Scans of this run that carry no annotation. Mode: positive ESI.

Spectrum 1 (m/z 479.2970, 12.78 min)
m/e,Rel. Int.
104.0499,30
121.0238,37
143.0643,33
252.1359,31
262.2003,35
268.1872,31
269.1042,40
273.1278,31
276.0805,35
289.1497,61
291.1080,33
292.1155,43
303.1142,41
309.2076,33
317.2188,34
326.2258,33
327.1081,46
333.1910,73
334.1497,35
335.1253,48
344.1662,40
351.1378,46
369.1470,33
382.3266,31
421.2406,54
422.2428,49
443.1967,46
445.1638,41
446.1574,49
447.1080,43
449.1863,30
459.1660,46
461.1646,43
462.1598,83
469.1210,34
477.2001,100

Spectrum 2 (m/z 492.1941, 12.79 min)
m/e,Rel. Int.
109.0587,51
115.0429,51
121.0688,66
128.0396,31
130.0585,98
137.0586,100
138.0594,33
278.1074,57
289.1229,33
293.0201,31
304.0783,31
307.2135,33
311.1210,96
312.1233,69
325.1183,79
329.0211,32
340.1417,73
345.1953,33
346.0998,40
347.1086,33
351.1666,33
355.1695,49
363.3632,33
369.1259,36
384.2075,48
390.1079,31
392.2927,61
402.1262,52
431.1266,33
442.2000,31
447.2090,32
457.1411,30
473.1136,43
474.2100,62
489.2357,38
490.2329,73

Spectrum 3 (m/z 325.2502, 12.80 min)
m/e,Rel. Int.
101.0593,36
102.0357,47
103.0545,31
105.0605,100
107.0844,32
115.0572,35
129.0804,27
136.0684,49
153.0543,28
177.8337,29
241.2741,30
248.1086,31
255.1639,37
257.0988,31
263.1415,40
267.1019,30
271.0991,27
272.1984,40
273.1931,51
276.1167,37
278.1243,33
288.2025,28
290.2119,37
291.1975,63
292.1262,50
293.0935,27
294.1002,38
304.0868,31
305.0560,28
306.0418,38
307.0715,31
307.2190,27
308.2077,44
311.0914,31
323.0677,57
323.1574,61

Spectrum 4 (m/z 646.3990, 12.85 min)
m/e,Rel. Int.
89.0492,8
125.0949,13
185.1148,6
259.1530,11
277.2176,8
290.1013,6
294.1457,6
301.1369,7
303.1750,33
304.1801,8
315.1049,7
320.1195,6
346.1250,6
347.1977,21
348.2008,9
354.1260,8
391.2321,9
394.3122,6
415.1096,6
433.2275,12
435.2572,20
436.2475,9
447.1410,7
467.1925,7
479.2836,7
523.2998,9
524.3068,6
609.2551,10
611.3617,71
612.3643,18
613.3871,6
628.2510,10
628.9932,8
629.3781,25
630.3676,21
646.4032,100

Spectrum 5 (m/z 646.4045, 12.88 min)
m/e,Rel. Int.
99.0366,20
277.0923,16
279.1328,14
284.0944,12
286.1334,12
291.1019,12
298.1593,20
300.1972,17
303.1740,19
318.1172,15
334.1354,20
337.1114,18
346.1273,22
347.1265,17
348.0986,18
357.1154,18
386.1474,13
392.2181,18
403.1637,12
416.1534,20
428.2088,14
435.2735,23
441.0059,13
462.6979,12
479.2708,12
490.2066,14
492.0894,13
495.1998,12
523.3063,18
611.3618,100
612.3627,26
613.2982,18
629.3679,51
630.3625,23
643.3404,18
644.2659,31

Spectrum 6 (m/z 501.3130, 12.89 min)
m/e,Rel. Int.
109.0957,21
130.0613,32
255.1760,21
263.0919,21
276.1050,24
281.0976,26
284.1076,39
288.0983,23
296.1586,25
303.0137,23
303.1660,43
312.1260,27
315.1793,22
317.0823,41
317.1698,26
326.1112,26
327.1762,29
333.2040,45
334.1980,21
341.1203,24
344.1624,29
346.0952,21
358.1665,23
368.2142,31
370.1891,29
376.1180,34
387.2250,21
425.2462,35
429.1082,21
433.0892,26
449.1558,43
454.1629,23
464.1642,32
485.2049,31
486.1698,25
499.2320,100

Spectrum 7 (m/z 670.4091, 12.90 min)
m/e,Rel. Int.
95.0780,45
210.0862,44
276.1532,41
289.1776,45
296.8803,40
301.1270,38
319.1404,39
323.0787,41
335.6994,49
343.0969,55
352.1189,38
352.2082,43
357.1357,43
360.1562,38
363.0372,47
366.0889,49
371.2467,46
377.1453,55
400.2024,43
408.1664,41
409.1788,42
431.2287,38
432.3007,45
444.1726,42
454.3344,49
456.2779,41
462.1598,63
464.1613,45
477.1318,41
480.2263,38
482.1154,47
635.2330,40
637.3358,55
652.2545,45
667.2576,67
668.3390,100

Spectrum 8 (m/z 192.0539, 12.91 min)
m/e,Rel. Int.
89.0340,22
90.0468,11
98.0762,6
102.0515,5
103.0357,4
104.0539,4
105.0530,3
106.0811,5
108.0122,4
112.0239,5
115.0399,7
116.0416,4
117.0548,100
118.0624,23
119.0763,3
120.0078,4
120.0489,4
121.0099,17
122.0060,3
134.0583,5
144.0765,3
148.0130,9
151.0248,3
164.0484,3

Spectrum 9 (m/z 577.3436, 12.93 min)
m/e,Rel. Int.
95.0814,5
96.0643,5
103.0444,5
110.0710,14
122.0712,18
123.0759,22
124.0896,23
130.0537,5
134.0264,5
144.0409,9
263.0764,10
277.2056,12
279.0803,6
281.1056,21
282.1077,8
283.1237,12
285.1071,7
289.0988,5
313.1341,5
352.1567,4
358.1940,6
359.1939,5
366.1524,4
393.2321,8
399.2928,5
400.1212,5
439.1892,5
445.2221,5
448.1391,5
536.2351,6
557.3615,5
559.3293,100
560.3309,44
561.3370,17
562.3282,7
575.3255,20

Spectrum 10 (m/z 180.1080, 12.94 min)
m/e,Rel. Int.
91.0482,43
95.0850,6
103.0537,30
104.0473,65
105.0680,13
106.0797,21
107.0509,15
109.0506,39
110.0993,24
115.0616,22
118.0602,100
119.0821,21
125.0988,18
125.8514,8
133.0446,28

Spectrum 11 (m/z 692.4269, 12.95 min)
m/e,Rel. Int.
107.0881,17
261.0957,17
289.1508,21
303.1756,45
309.1735,18
320.1355,21
350.1650,22
355.7373,17
363.1840,17
365.1319,34
373.1883,19
389.1829,20
391.2396,22
396.3233,21
398.1505,18
400.2568,18
409.1427,19
423.1790,18
443.2837,16
459.2664,17
465.1476,27
479.4406,20
488.2673,16
512.0791,17
515.1431,17
515.2949,17
562.1636,17
564.1885,20
655.4255,26
656.3821,27
673.3692,41
674.4166,19
674.8838,26
677.3138,21
690.2428,36
690.4198,100

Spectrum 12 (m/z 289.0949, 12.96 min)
m/e,Rel. Int.
92.0512,6
95.0897,5
97.9836,2
102.0876,4
104.9681,2
105.0746,12
108.0788,6
109.0636,6
115.0494,4
116.0678,6
119.0800,5
128.0460,8
129.0698,4
130.0645,10
137.0894,5
156.0622,5
172.0857,4
231.1340,6
256.1094,7
261.0911,15
262.0938,6
264.0901,6
269.1535,5
270.0647,2
271.1021,13
273.0763,5
274.1405,2
277.2530,2
279.1256,8
284.1741,4
286.1790,3
287.1040,3
289.0953,100

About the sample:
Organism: Bacteria (unidentified marine isolate)
Mass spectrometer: micrOTOF-Q II
Method: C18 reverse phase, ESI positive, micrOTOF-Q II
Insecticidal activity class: C
Extract: ethyl acetate
Medium: A1 liquid medium
Material: bacterial culture extract
Project: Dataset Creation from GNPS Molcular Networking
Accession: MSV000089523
